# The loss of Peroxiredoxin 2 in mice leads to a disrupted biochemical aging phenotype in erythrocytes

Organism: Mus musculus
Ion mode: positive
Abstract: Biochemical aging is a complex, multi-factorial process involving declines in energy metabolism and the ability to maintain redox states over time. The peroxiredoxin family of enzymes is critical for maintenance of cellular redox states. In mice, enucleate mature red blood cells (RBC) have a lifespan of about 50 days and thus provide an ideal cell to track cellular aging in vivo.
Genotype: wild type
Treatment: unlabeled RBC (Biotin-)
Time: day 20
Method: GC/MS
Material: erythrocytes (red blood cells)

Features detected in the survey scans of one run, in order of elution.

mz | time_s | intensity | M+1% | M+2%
326.1 | 1042 | 8.3e4 | - | -
95.0 | 1042 | 7.6e4 | - | -
179.1 | 1042 | 7.3e4 | - | -
356.1 | 1042 | 7.1e4 | - | -
176.2 | 1042 | 6.9e4 | - | -
431.2 | 1042 | 6.6e4 | - | -
133.2 | 1042 | 1.2e5 | - | -
125.2 | 1042 | 6.2e4 | - | -
210.2 | 1043 | 7.2e4 | - | -
222.9 | 1043 | 6.2e4 | - | -
102.9 | 1043 | 7.0e4 | - | -
415.1 | 1043 | 9.3e4 | - | -
310.5 | 1043 | 8.3e4 | - | -
149.2 | 1043 | 9.7e4 | - | -
129.2 | 1043 | 9.1e4 | - | -
429.4 | 1043 | 8.3e4 | - | -
97.0 | 1044 | 8.9e4 | - | -
313.4 | 1044 | 6.8e4 | - | -
251.1 | 1044 | 7.5e4 | - | -
57.2 | 1044 | 7.0e4 | - | -
95.7 | 1044 | 1.1e5 | - | -
179.0 | 1044 | 7.8e4 | - | -
205.7 | 1044 | 2.0e5 | - | -
132.5 | 1045 | 1.0e5 | - | -
59.1 | 1045 | 6.7e4 | - | -
162.9 | 1045 | 7.7e4 | - | -
253.1 | 1045 | 6.9e4 | - | -
56.3 | 1045 | 6.6e4 | - | -
324.4 | 1045 | 7.3e4 | - | -
203.1 | 1045 | 6.8e4 | - | -
401.1 | 1045 | 6.2e4 | - | -
326.0 | 1046 | 8.6e4 | - | -
134.1 | 1046 | 7.1e4 | - | -
279.9 | 1046 | 7.1e4 | - | -
190.3 | 1046 | 1.0e5 | - | -
71.9 | 1046 | 8.0e4 | - | -
119.0 | 1046 | 8.8e4 | - | -
145.2 | 1046 | 8.1e4 | - | -
189.2 | 1046 | 7.2e4 | - | -
95.4 | 1047 | 9.3e4 | - | -
266.3 | 1047 | 7.3e4 | - | -
195.1 | 1047 | 6.3e4 | - | -
81.0 | 1048 | 9.5e4 | - | -
253.1 | 1048 | 6.9e4 | - | -
205.4 | 1048 | 1.0e5 | - | -
194.2 | 1048 | 9.3e4 | - | -
326.3 | 1048 | 9.2e4 | - | -
129.2 | 1048 | 8.3e4 | - | -
210.1 | 1049 | 9.2e4 | - | -
430.3 | 1049 | 8.2e4 | - | -
117.1 | 1049 | 7.4e4 | - | -
430.0 | 1049 | 7.8e4 | - | -
355.2 | 1049 | 1.8e5 | - | -
95.1 | 1049 | 9.6e4 | - | -
280.6 | 1050 | 2.6e5 | - | -
71.2 | 1050 | 1.1e5 | - | -
415.0 | 1050 | 9.8e4 | - | -
222.3 | 1050 | 7.2e4 | - | -
267.1 | 1050 | 1.6e5 | - | -
163.1 | 1050 | 6.6e4 | - | -
144.8 | 1050 | 6.4e4 | - | -
197.3 | 1050 | 6.2e4 | - | -
325.0 | 1050 | 1.6e5 | - | -
367.4 | 1050 | 6.9e4 | - | -
268.0 | 1050 | 6.4e4 | - | -
135.1 | 1050 | 8.5e4 | - | -
102.9 | 1050 | 6.3e4 | - | -
192.1 | 1051 | 1.4e5 | - | -
190.4 | 1051 | 1.1e5 | - | -
132.6 | 1051 | 8.1e4 | - | -
253.1 | 1051 | 6.8e4 | - | -
269.2 | 1051 | 9.6e4 | - | -
328.1 | 1051 | 6.7e4 | - | -
266.3 | 1051 | 9.1e4 | - | -
134.7 | 1051 | 7.3e4 | - | -
249.0 | 1052 | 1.2e5 | - | -
177.1 | 1052 | 1.0e5 | - | -
77.0 | 1052 | 9.7e4 | - | -
71.9 | 1052 | 8.5e4 | - | -
284.2 | 1052 | 7.5e4 | - | -
193.1 | 1052 | 2.1e5 | - | -
205.5 | 1052 | 1.1e5 | - | -
146.0 | 1052 | 8.7e4 | - | -
55.1 | 1052 | 1.0e5 | - | -
194.2 | 1053 | 6.2e4 | - | -
97.0 | 1053 | 7.0e4 | - | -
265.9 | 1053 | 6.3e4 | - | -
340.5 | 1053 | 1.5e5 | - | -
399.1 | 1053 | 7.9e4 | - | -
176.6 | 1053 | 6.7e4 | - | -
325.0 | 1053 | 1.5e5 | - | -
221.4 | 1054 | 1.3e5 | - | -
78.1 | 1054 | 7.3e4 | - | -
204.0 | 1054 | 6.6e4 | - | -
77.0 | 1054 | 7.3e4 | - | -
295.1 | 1054 | 8.4e4 | - | -
57.2 | 1054 | 7.5e4 | - | -
145.2 | 1054 | 6.8e4 | - | -
205.0 | 1055 | 1.6e5 | - | -
95.3 | 1055 | 7.1e4 | - | -
